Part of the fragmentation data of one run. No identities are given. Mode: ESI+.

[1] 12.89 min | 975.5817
above 25% of base peak: 375.167, 376.171, 377.173, 431.229, 432.232 | 5-25%: 319.105, 320.108, 433.234, 488.293 | below 5%: 487.291

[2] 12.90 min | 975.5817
above 25% of base peak: 375.091, 376.121, 431.202, 432.200, 487.265, 488.301, 489.274 | 5-25%: 319.013, 377.135, 433.223 | below 5%: 263.072, 264.066, 320.037, 321.121

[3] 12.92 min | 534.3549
above 25% of base peak: 376.170, 377.173, 432.232, 433.234, 489.296 | 5-25%: 375.167, 488.292, 534.351 | below 5%: 431.229

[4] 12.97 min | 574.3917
above 25% of base peak: 375.167, 431.228 | 5-25%: 487.289, 517.201, 518.209 | below 5%: 319.104, 436.770, 557.154

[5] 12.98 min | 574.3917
above 25% of base peak: 487.325, 556.372, 557.294 | 5-25%: 431.121, 488.359, 515.177, 518.251, 562.131, 565.815 | below 5%: 175.160, 311.020, 383.315, 385.334, 499.479, 517.228, 519.171, 529.293, 547.270

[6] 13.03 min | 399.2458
above 25% of base peak: 199.070 | 5-25%: 98.983, 101.095, 124.998, 143.008, 299.157 | below 5%: 111.042, 243.096, 343.126

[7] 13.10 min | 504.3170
above 25% of base peak: 375.166, 376.170, 432.232, 488.293 | 5-25%: 319.094, 431.227 | below 5%: 320.110

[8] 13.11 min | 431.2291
above 25% of base peak: 319.104, 375.167 | 5-25%: 98.983, 263.043

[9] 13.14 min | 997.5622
above 25% of base peak: 509.271, 510.274, 511.278 | 5-25%: 531.249 | below 5%: 97.013, 376.145, 391.303, 434.228, 440.021, 450.901, 517.744, 743.930, 772.146, 827.265, 981.364

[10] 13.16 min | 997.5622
above 25% of base peak: 509.289, 510.267, 511.279

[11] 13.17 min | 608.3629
above 25% of base peak: 122.080, 550.215 | 5-25%: 95.988, 116.864, 125.872, 133.084, 184.071, 206.968, 285.150, 319.855, 371.164, 375.151, 451.320, 470.737, 504.796, 549.204, 566.231, 568.224, 591.224

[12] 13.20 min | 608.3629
above 25% of base peak: 168.215, 420.194, 549.678, 550.316, 552.259, 590.623, 591.303 | 5-25%: 250.202, 266.188, 407.347, 421.228, 423.410, 426.296, 497.262, 497.961, 507.325, 523.351, 528.324, 533.945, 545.335, 547.101, 551.252, 556.745, 560.463, 562.916, 564.091, 566.393, 572.138, 578.413 | below 5%: 518.352, 565.376

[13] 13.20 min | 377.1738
above 25% of base peak: 320.108, 321.111, 377.173 | 5-25%: 264.047, 265.049 | below 5%: 263.043

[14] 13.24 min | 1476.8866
above 25% of base peak: 346.724, 532.844, 677.143, 728.114, 840.128, 887.270, 921.771, 991.496, 1014.624, 1129.354, 1138.482, 1192.655, 1246.501, 1335.485, 1338.972, 1354.768, 1367.960, 1391.585, 1398.898, 1401.753, 1421.319, 1426.005, 1434.593, 1439.939, 1460.217 | 5-25%: 517.930, 619.361, 843.325, 974.705, 1106.220, 1213.191, 1281.649, 1295.434, 1379.858, 1389.929, 1443.348

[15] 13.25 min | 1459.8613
above 25% of base peak: 663.321, 1132.762, 1218.467, 1289.568, 1363.640, 1374.982, 1376.436, 1403.574, 1414.421, 1417.728, 1423.491, 1427.200, 1444.167 | 5-25%: 372.385, 520.422, 595.065, 616.835, 754.800, 772.466, 872.515, 877.359, 880.635, 974.704, 1051.782, 1113.602, 1180.316, 1201.826, 1271.805, 1306.749, 1378.906, 1399.563, 1421.781, 1429.281

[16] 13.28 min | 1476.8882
above 25% of base peak: 531.016, 553.956, 875.584, 990.494, 1110.876, 1147.636, 1214.475, 1225.770, 1238.631, 1249.585, 1259.706, 1304.919, 1365.652, 1390.353, 1391.414, 1409.807, 1440.759, 1447.981, 1451.236 | 5-25%: 419.460, 454.538, 526.232, 602.725, 640.329, 686.617, 749.624, 874.716, 1012.471, 1299.805, 1400.839, 1411.040, 1427.357, 1441.998, 1460.316, 1462.236

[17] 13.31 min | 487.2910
above 25% of base peak: 375.167 | 5-25%: 319.105, 431.228

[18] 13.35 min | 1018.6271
above 25% of base peak: 531.253, 532.257 | 5-25%: 413.952 | below 5%: 326.919

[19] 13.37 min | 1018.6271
above 25% of base peak: 531.336, 532.336 | 5-25%: 734.029 | below 5%: 401.182, 988.516

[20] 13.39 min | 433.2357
above 25% of base peak: 376.192, 377.188 | 5-25%: 320.929, 322.878

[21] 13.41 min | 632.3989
above 25% of base peak: 146.045, 614.401 | 5-25%: 265.309, 543.415, 547.460, 550.338, 560.315, 569.567, 572.306, 574.381, 596.812, 615.393 | below 5%: 342.286, 414.348, 465.199, 540.517, 545.353, 576.311, 586.263, 589.468, 597.475, 623.282

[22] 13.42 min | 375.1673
above 25% of base peak: 263.044, 319.105, 375.168

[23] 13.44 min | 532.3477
above 25% of base peak: 375.167, 376.171, 432.232, 488.293 | 5-25%: 195.000, 431.228 | below 5%: 320.109

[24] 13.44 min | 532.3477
above 25% of base peak: 488.281 | 5-25%: 431.224, 432.226, 487.313

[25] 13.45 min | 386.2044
above 25% of base peak: 215.140, 313.116 | 5-25%: 159.078, 187.109 | below 5%: 257.055

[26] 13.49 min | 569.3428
above 25% of base peak: 511.278 | 5-25%: 121.063, 393.079, 457.153, 475.164, 510.275, 513.217, 531.228 | below 5%: 133.085, 263.034, 375.153

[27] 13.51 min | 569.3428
above 25% of base peak: 511.404, 513.333, 569.339 | 5-25%: 353.095, 393.168, 509.285, 510.351, 551.362, 552.356, 560.315, 560.928 | below 5%: 398.308, 496.524, 508.023, 514.361

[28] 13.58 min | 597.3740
above 25% of base peak: 484.540, 541.308, 542.374, 579.323 | 5-25%: 271.206, 332.219, 389.361, 417.198, 431.301, 436.129, 451.463, 466.499, 508.281, 523.077, 534.511, 551.084, 553.116, 555.289, 561.080, 565.260, 569.554, 577.362, 578.291, 580.546, 588.212

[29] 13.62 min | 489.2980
above 25% of base peak: 376.170, 377.173 | 5-25%: 319.105, 320.109, 321.111, 375.168, 433.235

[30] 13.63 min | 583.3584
above 25% of base peak: 97.075, 525.245, 543.247 | 5-25%: 106.050, 113.844, 216.975, 263.034, 303.682, 353.800, 362.448, 373.136, 375.153, 376.153, 379.129, 468.936, 555.227, 566.874

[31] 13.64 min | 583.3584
above 25% of base peak: 525.248 | 5-25%: 523.135, 565.307 | below 5%: 340.973, 539.555, 543.333, 566.223

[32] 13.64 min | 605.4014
above 25% of base peak: 95.084, 97.100, 109.100, 111.116, 121.100, 123.115, 135.115, 265.249, 267.265 | 5-25%: 107.084, 118.085, 125.131, 137.131, 149.130, 151.146, 153.125, 163.147, 165.161, 247.238, 263.035, 271.240, 545.203, 549.164, 563.216, 564.219 | below 5%: 112.115, 162.952, 193.115, 237.913, 299.776, 341.372, 481.469, 550.406, 551.481

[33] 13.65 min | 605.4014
above 25% of base peak: 265.228, 547.357, 562.329 | 5-25%: 247.295, 249.214, 267.288, 321.226, 488.404, 531.855, 545.297, 546.321, 549.238, 550.533, 563.515, 564.563, 587.367 | below 5%: 149.194, 151.175, 253.282, 303.251, 323.355, 391.251, 399.307, 404.997, 465.834, 489.022, 506.546, 517.388, 529.575, 532.778, 543.330

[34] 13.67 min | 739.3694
above 25% of base peak: 253.089, 545.417, 620.754, 639.966, 683.351, 711.412, 721.505 | 5-25%: 212.155, 282.140, 294.819, 311.380, 370.374, 375.156, 457.292, 468.546, 487.934, 511.239, 512.600, 531.180, 538.446, 595.445, 607.520, 635.547, 637.195, 640.626, 642.541, 646.233, 659.063, 664.085, 678.537, 679.479, 681.369, 684.265, 689.346, 698.950, 704.141

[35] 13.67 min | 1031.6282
above 25% of base peak: 919.367, 975.428, 976.430 | 5-25%: 531.250, 863.312, 920.370 | below 5%: 106.892, 109.072, 210.151, 219.078, 261.992, 266.024, 376.882, 378.822, 410.076, 432.214, 481.329, 493.663, 547.193, 645.108, 658.450, 717.480, 1025.173

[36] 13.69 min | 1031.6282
above 25% of base peak: 974.604, 975.544, 976.536 | 5-25%: 529.193, 532.343, 995.642, 1012.874, 1013.688, 1014.651, 1016.590 | below 5%: 247.085, 413.069, 531.304, 545.420, 919.541, 920.746, 972.380, 999.874

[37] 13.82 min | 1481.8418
above 25% of base peak: 940.786, 995.654, 996.580, 1426.842 | 5-25%: 357.438, 402.177, 429.010, 524.868, 605.593, 659.812, 797.485, 828.620, 895.341, 909.608, 917.387, 941.664, 980.692, 1037.891, 1256.823, 1297.963, 1321.330, 1322.343, 1324.382, 1333.711, 1367.131, 1425.652, 1439.569, 1445.413, 1447.629, 1464.479 | below 5%: 451.455, 719.623, 863.732, 935.700, 997.866, 1342.977

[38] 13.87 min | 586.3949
above 25% of base peak: 487.414, 525.344, 526.281, 527.418, 545.335, 568.643, 569.602, 586.402 | 5-25%: 400.220, 498.602, 522.640, 529.335, 530.298, 531.266, 547.299 | below 5%: 283.206, 292.271, 311.106, 340.258, 375.184, 424.803, 438.120, 486.802, 511.307, 528.469, 551.406, 567.737

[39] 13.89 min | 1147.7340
above 25% of base peak: 531.387, 563.269, 661.229, 664.141, 733.292, 1051.559, 1059.530, 1060.732, 1104.190 | 5-25%: 523.648, 670.909, 779.617, 904.625, 911.795, 1121.086

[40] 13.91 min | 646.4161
above 25% of base peak: 160.144, 209.992, 428.199, 550.325, 586.353, 628.383, 629.455, 646.411 | 5-25%: 275.070, 291.215, 354.114, 435.097, 487.352, 488.424, 507.461, 513.133, 531.071, 538.249, 544.973, 561.270, 566.277, 587.202, 589.468, 590.512, 602.532, 603.495, 614.681, 619.357 | below 5%: 280.977, 283.897, 284.744, 401.332, 458.207, 521.426, 551.428, 637.455

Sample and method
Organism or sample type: Homo sapiens
Acquired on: LTQ Orbitrap Velos
Strain: Calu-3
Method: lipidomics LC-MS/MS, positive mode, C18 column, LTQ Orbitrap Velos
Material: cultured lung cells, lipid extract
Extract: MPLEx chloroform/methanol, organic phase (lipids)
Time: 48 h
Treatment: mock infection
Study: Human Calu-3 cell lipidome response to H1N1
